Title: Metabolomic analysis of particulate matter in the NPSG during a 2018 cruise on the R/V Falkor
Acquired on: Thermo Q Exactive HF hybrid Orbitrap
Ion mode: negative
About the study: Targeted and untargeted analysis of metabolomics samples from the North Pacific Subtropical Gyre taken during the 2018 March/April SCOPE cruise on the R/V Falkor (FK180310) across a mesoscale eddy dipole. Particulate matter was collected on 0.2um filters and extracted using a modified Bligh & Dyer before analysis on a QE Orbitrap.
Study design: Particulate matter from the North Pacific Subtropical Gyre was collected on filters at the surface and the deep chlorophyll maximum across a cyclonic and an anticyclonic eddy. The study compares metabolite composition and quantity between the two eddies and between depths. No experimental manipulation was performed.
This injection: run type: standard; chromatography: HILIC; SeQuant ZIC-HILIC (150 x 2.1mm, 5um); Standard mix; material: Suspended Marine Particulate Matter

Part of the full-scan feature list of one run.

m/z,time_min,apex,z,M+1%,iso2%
92.032,20.96,1.6e5,-,-,-
135.019,20.96,1.2e5,-,-,-
206.952,20.97,1.4e5,-,-,-
99.044,20.97,1.2e5,-,-,-
339.904,20.97,1.1e5,-,-,-
322.919,20.99,1.5e5,-,-,-
244.925,20.99,1.4e5,-,-,-
60.967,21.01,4.9e5,-,-,-
60.974,21.01,2.0e5,-,-,-
264.922,21.02,1.1e5,-,-,-
114.018,21.04,2.4e5,-,-,-
84.008,21.04,1.6e5,-,-,-
61.010,21.04,1.5e5,-,-,-
171.138,21.04,1.3e5,-,-,-
138.019,21.04,1.3e5,-,-,-
99.019,21.05,3.1e5,-,-,-
160.062,21.05,1.8e5,-,-,-
165.041,21.05,1.3e5,-,-,-
165.078,21.05,1.3e5,-,-,-
230.105,21.05,1.0e5,-,-,-
159.030,21.05,9.7e4,-,-,-
112.039,21.07,1.7e5,-,-,-
154.061,21.07,1.4e5,-,-,-
72.992,21.07,1.3e5,-,-,-
151.062,21.07,1.3e5,-,-,-
158.072,21.07,9.6e4,-,-,-
200.057,21.08,1.7e5,-,-,-
158.035,21.08,1.4e5,-,-,-
117.019,21.08,1.3e5,-,-,-
177.041,21.08,1.2e5,-,-,-
100.039,21.08,1.2e5,-,-,-
190.062,21.08,9.8e4,-,-,-
144.975,21.10,1.3e5,-,-,-
226.073,21.10,1.2e5,-,-,-
277.918,21.11,1.3e5,-,-,-
199.062,21.13,1.3e5,-,-,-
158.007,21.13,8.1e4,-,-,-
117.003,21.17,1.9e5,-,-,-
61.009,21.17,1.7e5,-,-,-
213.073,21.17,1.4e5,-,-,-
